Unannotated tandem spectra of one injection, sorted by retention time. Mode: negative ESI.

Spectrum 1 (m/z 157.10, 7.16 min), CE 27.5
**large** 157.06
**small** 70.97 / 78.87 / 85.02 / 95.04 / 111.13 / 113.01 / 114.00 / 129.10 / 139.00

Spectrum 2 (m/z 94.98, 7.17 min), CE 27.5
**large** 94.90
**medium** 94.24

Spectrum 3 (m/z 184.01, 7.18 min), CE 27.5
**large** 139.06 / 165.07
**medium** 89.00 / 100.96 / 108.96 / 140.06 / 141.02 / 166.15
**small** 57.16 / 73.13 / 88.31 / 92.55 / 96.97 / 113.06 / 122.28 / 155.28 / 168.17

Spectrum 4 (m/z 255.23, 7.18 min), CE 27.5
**large** 236.78
**medium** 238.00 / 246.05 / 254.92
**small** 184.87 / 213.98 / 222.83 / 225.13 / 228.43 / 246.89

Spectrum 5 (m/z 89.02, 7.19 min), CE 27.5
**large** 88.88
**small** 71.01

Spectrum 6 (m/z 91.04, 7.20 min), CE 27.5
**large** 91.00
**small** 58.99 / 70.97 / 74.95 / 88.88

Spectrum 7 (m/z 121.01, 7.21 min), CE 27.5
**large** 120.89
**small** 76.92

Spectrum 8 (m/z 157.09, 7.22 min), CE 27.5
**large** 157.03
**medium** 139.06
**small** 83.01 / 84.90 / 86.96 / 95.08 / 111.06 / 112.14 / 113.07 / 113.96 / 126.03 / 128.05 / 139.88

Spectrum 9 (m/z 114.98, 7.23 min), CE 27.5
**large** 114.97
**small** 70.93 / 87.03 / 97.11

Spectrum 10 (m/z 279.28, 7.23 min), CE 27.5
**large** 270.06
**medium** 165.16 / 216.01 / 216.91 / 233.42 / 235.10 / 236.20 / 248.33 / 256.72 / 260.89 / 261.89 / 264.77 / 266.93 / 271.04 / 279.23
**small** 205.26 / 247.19 / 257.37

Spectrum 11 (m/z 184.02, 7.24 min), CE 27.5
**large** 139.07 / 165.01
**medium** 88.90
**small** 101.07 / 108.98 / 125.22 / 126.86 / 129.06 / 141.05 / 145.94 / 153.38 / 154.98 / 165.96 / 174.82

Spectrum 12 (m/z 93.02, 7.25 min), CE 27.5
**large** 92.95

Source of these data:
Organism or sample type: Rattus norvegicus
Instrument: Thermo Q Exactive Orbitrap
Preparation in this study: Brain hemisphere flash frozen in liquid nitrogen; reversed phase ACE Excel 2 C18-PFP column (100 x 2.1 mm, 2 um); Thermo Q Exactive Orbitrap, positive and negative modes.
Method: negative mode, reversed phase C18-PFP
Material: brain tissue
This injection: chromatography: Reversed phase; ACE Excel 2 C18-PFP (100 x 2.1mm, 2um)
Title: Cocaine administration and withdrawal
Repository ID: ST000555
